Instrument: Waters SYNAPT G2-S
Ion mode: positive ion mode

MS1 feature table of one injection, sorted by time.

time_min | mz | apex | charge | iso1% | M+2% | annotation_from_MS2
0.50 | 190.9318 | 1.4e3 | - | - | - |
0.52 | 97.9681 | 1.5e3 | - | - | - |
0.55 | 279.0911 | 1.9e3 | - | - | - |
0.55 | 195.9105 | 1.6e3 | - | - | - |
0.58 | 96.9605 | 8.8e2 | - | - | - |
0.61 | 113.9629 | 1.4e3 | - | - | - |
0.61 | 112.9550 | 8.5e2 | - | - | - |
0.64 | 82.0132 | 1.2e3 | - | - | - |
0.64 | 203.9189 | 1.2e3 | - | - | - |
0.64 | 176.9610 | 8.3e2 | - | - | - |
0.66 | 182.9611 | 1.3e5 | - | - | - |
0.66 | 184.9591 | 3.7e4 | 1 | 14 | 5 |
0.66 | 183.9622 | 3.3e4 | - | - | - |
0.66 | 223.9873 | 1.3e4 | - | - | - |
0.66 | 110.0079 | 7.4e3 | - | - | - |
0.66 | 198.9386 | 7.4e3 | - | - | - |
0.66 | 138.9718 | 6.6e3 | - | - | - |
0.66 | 154.9662 | 5.1e3 | - | - | - |
0.66 | 222.9405 | 5.0e3 | - | - | - |
0.66 | 200.9715 | 4.5e3 | - | - | - |
0.66 | 268.9456 | 4.4e3 | - | - | - |
0.66 | 225.9851 | 4.2e3 | - | - | - |
0.66 | 384.9231 | 4.1e3 | - | - | - |
0.66 | 224.9885 | 3.7e3 | - | - | - |
0.66 | 214.9113 | 3.4e3 | - | - | - |
0.66 | 68.9817 | 2.7e3 | - | - | - |
0.66 | 66.0183 | 1.8e3 | - | - | - |
0.66 | 200.9367 | 1.6e3 | - | - | - |
0.66 | 112.0052 | 1.4e3 | - | - | - |
0.66 | 111.0092 | 1.3e3 | - | - | - |
0.66 | 84.9590 | 9.4e2 | - | - | - |
0.66 | 185.9084 | 8.8e2 | - | - | - |
0.80 | 130.0489 | 6.9e3 | - | - | - |
0.80 | 184.0716 | 6.6e3 | - | - | - |
0.80 | 258.1085 | 6.2e3 | - | - | - |
0.82 | 118.0857 | 1.3e3 | - | - | - |
0.82 | 513.1188 | 1.0e3 | - | - | - |
0.82 | 234.9876 | 9.2e2 | - | - | - |
0.82 | 140.0673 | 8.3e2 | - | - | - |
0.82 | 543.1252 | 8.1e2 | - | - | - |
0.85 | 203.0510 | 4.6e3 | - | - | - |
0.85 | 138.0538 | 3.1e3 | - | - | - |
0.85 | 200.0426 | 2.3e3 | - | - | - |
0.85 | 191.0372 | 1.3e3 | - | - | - |
0.87 | 381.0766 | 2.0e5 | 1 | 13 | 9 |
0.87 | 365.1027 | 7.7e4 | 1 | 12 | - |
0.87 | 281.0680 | 5.2e3 | - | - | - |
0.87 | 275.9905 | 3.8e3 | - | - | - |
0.87 | 397.0394 | 2.0e3 | - | - | - |
0.87 | 304.1725 | 1.7e3 | - | - | - |
0.87 | 216.9778 | 8.4e2 | - | - | - |
0.87 | 351.0653 | 8.1e2 | - | - | - |
0.89 | 479.0432 | 4.9e3 | - | - | - |
0.89 | 247.0403 | 2.2e3 | - | - | - |
0.89 | 124.0384 | 1.3e3 | - | - | - |
0.94 | 336.9461 | 9.7e2 | - | - | - |
0.95 | 283.0166 | 1.9e3 | - | - | - |
0.95 | 298.9908 | 1.5e3 | - | - | - |
0.95 | 249.8707 | 1.2e3 | - | - | - |
0.97 | 98.9835 | 1.6e3 | - | - | - |
0.97 | 234.9061 | 8.8e2 | - | - | - |
0.99 | 250.8784 | 8.9e2 | - | - | - |
1.02 | 270.9501 | 1.2e3 | 1 | 10 | - |
1.02 | 277.9693 | 1.0e3 | - | - | - |
1.04 | 306.9940 | 1.6e3 | 1 | 6 | - |
1.04 | 172.9744 | 8.6e2 | - | - | - |
1.12 | 337.0868 | 9.1e2 | - | - | - |
1.14 | 348.0681 | 1.0e3 | 1 | 19 | - |
1.18 | 308.0886 | 4.9e3 | 1 | 15 | 6 |
1.18 | 179.0473 | 2.8e3 | 1 | 7 | - |
1.18 | 330.0703 | 1.0e3 | - | - | - |
1.20 | 233.0573 | 9.8e2 | - | - | - |
1.28 | 173.1384 | 9.0e3 | 1 | 9 | - |
1.28 | 156.1120 | 1.8e3 | 1 | 8 | - |
1.28 | 114.0909 | 1.5e3 | - | - | - |
1.28 | 113.1067 | 1.2e3 | - | - | - |
1.32 | 136.9302 | 1.9e3 | - | - | - |
1.43 | 193.9286 | 1.9e3 | - | - | - |
1.47 | 301.2937 | 2.2e3 | 1 | 24 | - |
1.64 | 365.0818 | 8.5e2 | - | - | - |
1.67 | 349.1082 | 1.2e3 | 1 | 20 | - |
1.83 | 97.9681 | 1.8e3 | 1 | 11 | - |
1.89 | 136.0610 | 6.2e3 | 1 | 4 | - |
1.89 | 268.1019 | 6.1e3 | 1 | 8 | - |
2.08 | 141.9577 | 9.8e2 | - | - | - |
2.14 | 152.0556 | 1.2e3 | - | - | - |
2.16 | 136.9208 | 8.4e2 | - | - | - |
2.18 | 333.2627 | 1.4e3 | 1 | 27 | - |
2.24 | 313.2942 | 9.0e2 | 1 | 26 | - |
2.63 | 315.3099 | 4.2e3 | 1 | 18 | - |
2.72 | 322.2098 | 8.2e2 | - | - | - |
2.76 | 538.1216 | 7.9e2 | - | - | - |
2.79 | 251.1364 | 5.8e3 | 1 | 15 | - |
2.79 | 163.0372 | 9.2e2 | - | - | - |
2.80 | 120.0800 | 1.9e3 | 1 | 14 | - |
2.82 | 315.3087 | 2.0e3 | 1 | 20 | - |
2.82 | 325.2932 | 1.0e3 | 1 | 18 | - |
2.88 | 130.9654 | 1.0e3 | 1 | 8 | - |
2.93 | 327.3088 | 2.9e3 | 1 | 19 | - |
2.99 | 322.2102 | 9.2e2 | - | - | - |
3.06 | 278.6046 | 1.1e3 | - | - | - |
3.09 | 251.1373 | 1.4e4 | 1 | 15 | - |
3.09 | 163.0377 | 3.2e3 | - | - | - |
3.09 | 234.1103 | 2.4e3 | - | - | - |
3.14 | 217.1030 | 5.3e3 | 1 | 13 | - |
3.19 | 327.3092 | 7.6e3 | 1 | 21 | - |
3.34 | 177.0531 | 8.6e2 | - | - | - |
3.36 | 329.3250 | 5.7e4 | 1 | 19 | 2 |
3.36 | 148.1398 | 8.3e3 | - | - | - |
3.36 | 134.1240 | 4.1e3 | - | - | - |
3.36 | 255.2410 | 3.5e3 | - | - | - |
3.36 | 351.3070 | 1.8e3 | 1 | 16 | - |
3.36 | 184.1680 | 1.7e3 | - | - | - |
3.36 | 148.6412 | 1.6e3 | - | - | - |
3.36 | 203.2216 | 1.5e3 | 1 | 11 | - |
3.36 | 84.0802 | 1.2e3 | - | - | - |
3.36 | 129.1376 | 8.5e2 | - | - | - |
3.36 | 112.1106 | 7.9e2 | - | - | - |
3.38 | 822.2938 | 7.9e2 | - | - | - |
3.40 | 293.1584 | 1.3e4 | - | - | - |
3.40 | 353.3248 | 4.7e3 | - | - | - |
3.42 | 261.1285 | 3.1e3 | 1 | 11 | - |
3.46 | 277.1636 | 2.6e4 | 1 | 14 | - |
3.51 | 158.0951 | 1.5e3 | 1 | 9 | - |
3.56 | 337.1841 | 1.3e3 | - | - | - |
3.57 | 307.1741 | 6.5e4 | 1 | 16 | - |
3.57 | 177.0529 | 1.0e3 | - | - | - |
3.57 | 245.0977 | 9.9e2 | - | - | - |
3.63 | 305.1547 | 2.5e3 | - | - | - |
3.64 | 277.1636 | 1.2e4 | 1 | 14 | - |
3.67 | 163.0378 | 2.4e3 | - | - | - |
3.67 | 377.0810 | 1.8e3 | - | - | - |
3.67 | 353.0828 | 1.3e3 | - | - | - |
3.67 | 179.0319 | 8.0e2 | - | - | - |
3.69 | 321.1894 | 1.7e4 | 1 | 19 | - |
3.69 | 343.3404 | 4.4e3 | 1 | 20 | - |
3.69 | 498.1925 | 2.0e3 | - | - | - |
3.69 | 130.1582 | 9.1e2 | - | - | - |
3.78 | 307.1740 | 5.9e4 | 1 | 16 | - | C15H23N4O3+
3.78 | 177.0531 | 8.6e2 | - | - | - |
3.79 | 349.1806 | 2.6e3 | 1 | 6 | - |
3.85 | 200.1269 | 1.5e3 | - | - | - |
3.87 | 321.1897 | 1.3e4 | - | - | - |
3.87 | 353.3241 | 1.3e3 | - | - | - |
3.89 | 425.1383 | 4.5e3 | - | - | - |
3.89 | 441.1115 | 2.5e3 | - | - | - |
3.89 | 355.3405 | 1.2e3 | - | - | - |
3.93 | 213.1082 | 3.1e3 | 1 | 10 | - |
3.95 | 393.2058 | 2.9e3 | 1 | 17 | - |
3.95 | 371.2247 | 1.6e3 | - | - | - |
3.95 | 163.0375 | 8.6e2 | - | - | - |
3.97 | 949.2527 | 4.6e3 | 1 | 46 | 19 |
3.97 | 494.1029 | 2.0e3 | 1 | 18 | - |
3.97 | 641.1661 | 1.6e3 | - | - | - |
3.97 | 171.0978 | 1.4e3 | 1 | 11 | - |
3.97 | 317.0632 | 9.8e2 | - | - | - |
4.03 | 215.1237 | 1.7e4 | 1 | 12 | 1 |
4.03 | 277.0935 | 1.3e3 | - | - | - |
4.05 | 190.9316 | 2.1e3 | - | - | - |
4.08 | 235.1787 | 8.8e4 | 1 | 15 | - | C14H23N2O+
4.08 | 86.0959 | 1.2e4 | - | - | - |
4.08 | 437.2324 | 3.0e3 | - | - | - |
4.10 | 432.2765 | 8.1e2 | - | - | - |
4.14 | 469.1278 | 5.6e3 | - | - | - |
4.14 | 963.2686 | 1.9e3 | 1 | 57 | - |
4.14 | 485.1014 | 1.3e3 | - | - | - |
4.16 | 357.3558 | 1.6e3 | - | - | - |
4.19 | 933.2581 | 1.5e4 | 1 | 41 | 15 | Petunidin-3-coumaroyl rutinoside-5-glucoside, C43H49O23 [M]+
4.19 | 641.1646 | 3.9e3 | 1 | 32 | - |
4.19 | 486.1058 | 3.6e3 | 2 | 49 | - |
4.19 | 147.0429 | 2.3e3 | - | - | - |
4.19 | 973.2502 | 2.0e3 | 1 | 48 | - |
4.19 | 481.2573 | 2.0e3 | - | - | - |
4.19 | 317.0630 | 1.7e3 | 1 | 17 | - |
4.19 | 479.1150 | 1.3e3 | 1 | 19 | - |
4.19 | 293.0989 | 1.2e3 | - | - | - |
4.19 | 405.0795 | 9.6e2 | 2 | 35 | - |
4.21 | 535.7554 | 1.9e3 | - | - | - |
4.21 | 89.9393 | 1.7e3 | - | - | - |
4.24 | 495.1108 | 2.0e3 | 2 | 35 | - |
4.26 | 1050.5393 | 3.2e3 | - | - | - |
4.26 | 963.2684 | 3.1e3 | 1 | 44 | 17 |
4.26 | 501.1107 | 9.7e2 | 2 | 55 | - |
4.26 | 199.0926 | 9.4e2 | - | - | - |
4.29 | 536.7641 | 1.4e4 | 2 | 58 | - |
4.29 | 594.3952 | 1.1e4 | 1 | 37 | - |
4.29 | 432.3436 | 3.7e3 | - | - | - |
4.32 | 527.7586 | 2.5e3 | 2 | 78 | - |
4.32 | 1032.5360 | 9.1e2 | 1 | 57 | - |
4.35 | 947.2743 | 5.4e3 | 1 | 35 | - |
4.35 | 487.2116 | 3.1e3 | - | - | - |
4.35 | 503.1847 | 1.8e3 | - | - | - |
4.35 | 502.1184 | 8.4e2 | 2 | 41 | - |
4.40 | 592.3804 | 1.1e3 | - | - | - |
4.40 | 536.2573 | 8.6e2 | - | - | - |
4.44 | 594.3959 | 3.3e4 | 1 | 37 | 7 |
4.44 | 432.3441 | 8.3e3 | - | - | - |
4.44 | 544.7510 | 5.1e3 | 2 | 53 | - |
4.44 | 576.3853 | 4.6e3 | 1 | 45 | 10 |
4.44 | 414.3325 | 2.6e3 | - | - | - |
4.44 | 363.5006 | 2.0e3 | - | - | - |
4.44 | 977.2839 | 1.8e3 | 1 | 43 | - |
4.44 | 567.7483 | 9.4e2 | 2 | 54 | - |
4.52 | 182.1888 | 6.9e3 | - | - | - |
4.58 | 536.7644 | 4.5e4 | 2 | 52 | - |
4.58 | 594.3959 | 3.7e4 | 1 | 37 | 7 |
4.58 | 1050.5409 | 2.2e4 | 1 | 58 | 22 |
4.58 | 432.3441 | 1.1e4 | - | - | - | C27H46NO3+
4.58 | 544.7514 | 5.4e3 | 2 | 57 | - |
4.58 | 363.4994 | 2.3e3 | 3 | 73 | - |
4.58 | 567.7486 | 1.0e3 | - | - | - |
4.61 | 416.3494 | 8.0e2 | - | - | - |
4.63 | 526.7509 | 1.2e4 | 2 | 57 | - |
4.63 | 412.3177 | 2.3e3 | - | - | - |
4.67 | 271.1490 | 4.2e3 | 1 | 19 | - |
4.67 | 461.7395 | 2.9e3 | - | - | - |
4.70 | 576.3851 | 1.3e5 | 1 | 33 | 6 | C33H54NO7+
4.70 | 527.7592 | 1.1e5 | 2 | 51 | - |
4.70 | 1032.5293 | 5.4e4 | 1 | 52 | 18 |
4.70 | 414.3336 | 2.9e4 | 1 | 25 | - | C27H44NO2+
4.70 | 273.1650 | 1.9e4 | 1 | 12 | - |
4.70 | 535.7457 | 1.5e4 | 2 | 53 | - |
4.70 | 357.4970 | 6.6e3 | 3 | 65 | - |
4.70 | 558.7436 | 3.0e3 | - | - | - |
4.74 | 239.0869 | 6.1e3 | 1 | 10 | - |
4.74 | 738.4371 | 4.8e3 | 1 | 46 | 10 |
4.74 | 217.1045 | 1.8e3 | - | - | - |
4.74 | 173.0791 | 1.5e3 | - | - | - |
4.74 | 155.0696 | 7.9e2 | - | - | - |
4.76 | 217.1034 | 1.1e3 | - | - | - |
4.79 | 243.1181 | 5.7e3 | 1 | 12 | - |
4.81 | 229.1392 | 1.9e4 | 1 | 14 | - |
4.85 | 167.9159 | 9.2e2 | - | - | - |
4.90 | 576.3853 | 9.7e4 | 1 | 32 | - | C33H54NO7+
4.90 | 527.7591 | 8.3e4 | 2 | 54 | - |
4.90 | 1032.5303 | 2.9e4 | 1 | 55 | - | C50H82NO21+
4.90 | 414.3334 | 2.7e4 | 1 | 28 | - |
4.90 | 535.7449 | 1.3e4 | 2 | 58 | - |
4.90 | 357.4961 | 5.0e3 | 3 | 55 | - |
4.90 | 558.7442 | 2.1e3 | - | - | - |
4.90 | 539.2954 | 1.5e3 | - | - | - |
4.93 | 543.7724 | 1.2e4 | 2 | 57 | - |
4.96 | 557.7692 | 3.2e3 | - | - | - |
5.00 | 578.4009 | 6.2e5 | 1 | 35 | - |
5.00 | 528.7669 | 2.7e5 | 2 | 53 | - |
5.00 | 416.3493 | 1.8e5 | 1 | 27 | 4 | C27H46NO2+
5.00 | 1034.5452 | 1.4e5 | 1 | 56 | 17 | C50H84NO21+
5.00 | 536.7530 | 4.0e4 | 2 | 58 | - |
5.00 | 358.1686 | 3.1e4 | 3 | 57 | - |
5.00 | 530.2714 | 1.2e4 | - | - | - |
5.00 | 559.7513 | 7.1e3 | - | - | - |
5.00 | 636.4055 | 5.8e3 | - | - | - |
5.00 | 740.4519 | 4.9e3 | - | - | - |
5.00 | 530.7721 | 2.7e3 | - | - | - |
5.00 | 510.0622 | 2.5e3 | - | - | - |
5.00 | 378.0208 | 2.5e3 | - | - | - |
5.00 | 544.7348 | 2.4e3 | 2 | 47 | - |
5.00 | 545.7359 | 2.3e3 | - | - | - |
5.00 | 520.7793 | 2.0e3 | - | - | - |
5.00 | 185.1132 | 2.0e3 | - | - | - |
5.00 | 463.2061 | 1.0e3 | - | - | - |
5.00 | 570.7423 | 8.9e2 | 2 | 60 | - |
5.06 | 257.1338 | 1.1e4 | 1 | 12 | - |
5.06 | 415.3174 | 8.3e2 | 1 | 32 | - |
5.09 | 417.3328 | 8.5e2 | - | - | - |
5.17 | 255.1182 | 3.2e3 | - | - | - |
5.17 | 177.1258 | 9.7e2 | - | - | - |
5.25 | 331.2065 | 8.4e3 | 1 | 16 | - |
5.30 | 329.1910 | 1.8e3 | - | - | - |
5.30 | 161.0951 | 1.3e3 | - | - | - |
5.33 | 171.1480 | 1.2e3 | - | - | - |
5.36 | 233.0767 | 1.1e4 | - | - | - |
5.41 | 213.1079 | 2.5e3 | - | - | - |
5.46 | 199.1290 | 1.3e3 | - | - | - |
5.51 | 232.9878 | 7.3e3 | - | - | - |
5.51 | 301.1599 | 5.8e3 | 1 | 11 | - |
5.51 | 234.9846 | 4.1e3 | - | - | - |
5.51 | 170.9958 | 2.9e3 | - | - | - |
5.51 | 109.0037 | 1.6e3 | - | - | - |
5.61 | 471.2165 | 6.4e3 | - | - | - |
5.73 | 315.1752 | 1.0e4 | 1 | 13 | - |
5.73 | 84.9590 | 1.3e3 | - | - | - |
5.76 | 112.9551 | 2.8e3 | - | - | - |
5.76 | 389.2466 | 1.2e3 | 1 | 16 | - |
5.79 | 537.2627 | 1.3e3 | - | - | - |
5.84 | 137.9865 | 1.4e3 | 1 | 15 | - |
5.86 | 195.9104 | 1.9e3 | - | - | - |
5.86 | 117.9339 | 1.0e3 | - | - | - |
5.86 | 158.9601 | 9.5e2 | - | - | - |
5.88 | 96.9603 | 4.7e3 | - | - | - |
5.90 | 313.1602 | 2.6e3 | - | - | - |
6.04 | 233.1879 | 1.9e3 | - | - | - |
6.04 | 320.1170 | 9.4e2 | - | - | - |
6.13 | 299.1074 | 2.6e3 | - | - | - |
6.13 | 130.9655 | 2.1e3 | - | - | - |
6.13 | 359.2009 | 1.8e3 | 1 | 21 | - |
6.15 | 270.9612 | 4.2e3 | - | - | - |
6.15 | 268.9639 | 4.0e3 | - | - | - |
6.15 | 170.9953 | 8.0e2 | - | - | - |
6.20 | 285.1281 | 5.4e3 | - | - | - |
6.23 | 261.1074 | 1.7e3 | - | - | - |
6.30 | 213.1443 | 2.2e4 | 1 | 10 | - |
6.30 | 113.9628 | 1.7e3 | - | - | - |
6.35 | 373.2159 | 2.4e3 | 1 | 26 | - |
6.49 | 261.1080 | 2.4e4 | 1 | 13 | 2 |
6.49 | 227.1235 | 5.8e3 | - | - | - |
6.49 | 163.0739 | 1.3e3 | - | - | - |
6.49 | 105.0328 | 1.1e3 | - | - | - |
6.54 | 371.2009 | 8.4e2 | - | - | - |
6.59 | 156.0409 | 8.1e2 | - | - | - |
6.61 | 259.0923 | 1.1e3 | - | - | - |
6.69 | 192.1373 | 1.7e3 | - | - | - |
6.75 | 259.0917 | 1.8e3 | - | - | - |
6.77 | 184.8837 | 8.8e2 | - | - | - |
6.79 | 250.1757 | 1.5e3 | - | - | - |
6.86 | 343.1710 | 3.0e3 | 1 | 18 | - |
6.86 | 289.1760 | 1.5e3 | - | - | - |
6.86 | 305.1495 | 9.6e2 | - | - | - |
6.90 | 158.1526 | 3.1e3 | - | - | - |
6.96 | 244.2623 | 1.6e3 | - | - | - |
7.00 | 214.2517 | 1.6e3 | - | - | - |
7.01 | 325.2111 | 1.2e3 | - | - | - |
7.04 | 271.1859 | 4.1e3 | - | - | - |
7.06 | 240.2300 | 3.8e3 | - | - | - |
7.06 | 381.2485 | 3.1e3 | - | - | - |
7.06 | 228.2665 | 2.4e3 | - | - | - | C15H34N+
7.06 | 172.1682 | 2.1e3 | - | - | - |
7.13 | 244.2617 | 2.2e3 | - | - | - |
7.19 | 255.1543 | 8.8e2 | - | - | - |
7.24 | 299.1807 | 2.8e3 | - | - | - |
7.26 | 316.2818 | 7.0e3 | - | - | - |
7.32 | 149.0221 | 1.1e4 | - | - | - |
7.32 | 245.0767 | 5.2e3 | - | - | - |
7.32 | 272.2568 | 9.1e2 | - | - | - |
7.34 | 617.2722 | 7.0e3 | 1 | 27 | - |
7.34 | 633.2469 | 2.7e3 | - | - | - |
7.34 | 269.1692 | 9.0e2 | - | - | - |
7.38 | 233.1883 | 9.1e2 | - | - | - |
7.42 | 401.2107 | 9.0e2 | - | - | - |
7.42 | 249.1824 | 8.5e2 | - | - | - |
7.42 | 115.9631 | 8.4e2 | - | - | - |
7.45 | 172.1681 | 1.0e3 | - | - | - |
7.49 | 252.1203 | 8.0e2 | - | - | - |
7.54 | 645.2672 | 5.2e3 | 1 | 36 | - |
7.54 | 661.2405 | 2.9e3 | - | - | - |
7.57 | 98.9836 | 2.4e3 | - | - | - |
7.57 | 174.9906 | 2.0e3 | - | - | - |
7.57 | 250.9973 | 1.9e3 | - | - | - |
7.57 | 252.9954 | 1.3e3 | - | - | - |
7.57 | 348.9868 | 1.2e3 | - | - | - |
7.62 | 460.1888 | 1.2e3 | - | - | - |
7.62 | 476.1638 | 1.1e3 | 1 | 33 | - |
7.68 | 214.1242 | 2.8e3 | - | - | - |
7.68 | 329.2270 | 1.9e3 | 1 | 19 | - |
7.76 | 233.1885 | 1.3e3 | - | - | - |
7.77 | 374.3230 | 1.8e3 | - | - | - |
7.79 | 304.2971 | 1.7e3 | - | - | - |
7.82 | 258.2770 | 3.0e3 | - | - | - |
7.82 | 209.1879 | 1.2e3 | - | - | - |
7.82 | 785.2704 | 9.6e2 | 1 | 47 | - |
7.90 | 453.1633 | 3.9e3 | - | - | - |
7.93 | 659.2828 | 1.7e5 | 1 | 30 | 7 |
7.93 | 675.2566 | 6.3e4 | 1 | 28 | 13 |
7.93 | 654.3270 | 1.3e4 | 1 | 34 | 8 |
7.93 | 682.3586 | 1.0e4 | - | - | - |
7.93 | 247.1153 | 7.0e3 | - | - | - |
7.93 | 181.0842 | 3.9e3 | - | - | - |
7.93 | 271.1151 | 3.9e3 | - | - | - |
7.93 | 415.2074 | 3.8e3 | - | - | - |
7.93 | 338.1273 | 3.0e3 | 2 | 27 | - |
7.93 | 721.2515 | 2.5e3 | 1 | 45 | - |
7.93 | 690.2113 | 2.1e3 | - | - | - |
7.93 | 287.0926 | 2.1e3 | - | - | - |
7.93 | 85.0641 | 2.0e3 | - | - | - |
7.93 | 437.1895 | 2.0e3 | - | - | - |
7.93 | 119.0846 | 1.7e3 | - | - | - |
7.93 | 373.1823 | 1.7e3 | - | - | - |
7.93 | 127.0377 | 1.2e3 | - | - | - |
7.96 | 186.1835 | 9.2e2 | - | - | - |
7.96 | 321.0442 | 8.4e2 | - | - | - |
8.01 | 285.2004 | 5.2e3 | - | - | - |
8.01 | 268.2607 | 1.5e3 | - | - | - |
8.04 | 219.1720 | 2.2e3 | - | - | - |
8.09 | 285.0916 | 9.5e2 | - | - | - |
8.10 | 186.1836 | 1.9e3 | - | - | - |
8.10 | 337.2321 | 1.3e3 | - | - | - |
8.10 | 293.2059 | 9.9e2 | - | - | - |
8.16 | 253.1393 | 2.9e3 | - | - | - |
8.18 | 516.2384 | 8.1e2 | - | - | - |
8.20 | 518.3192 | 1.8e3 | - | - | - |
8.22 | 337.1020 | 2.1e4 | 1 | 19 | - |
8.22 | 149.0585 | 2.7e3 | - | - | - |
8.22 | 353.0754 | 2.6e3 | - | - | - |
8.24 | 186.1836 | 1.2e3 | - | - | - |
8.26 | 451.1692 | 1.7e3 | - | - | - |
8.26 | 435.1954 | 1.7e3 | - | - | - |
8.30 | 673.2976 | 8.4e2 | - | - | - |
8.32 | 354.2835 | 1.3e3 | - | - | - |
8.32 | 382.3128 | 8.3e2 | - | - | - |
8.34 | 314.3391 | 2.6e3 | - | - | - |
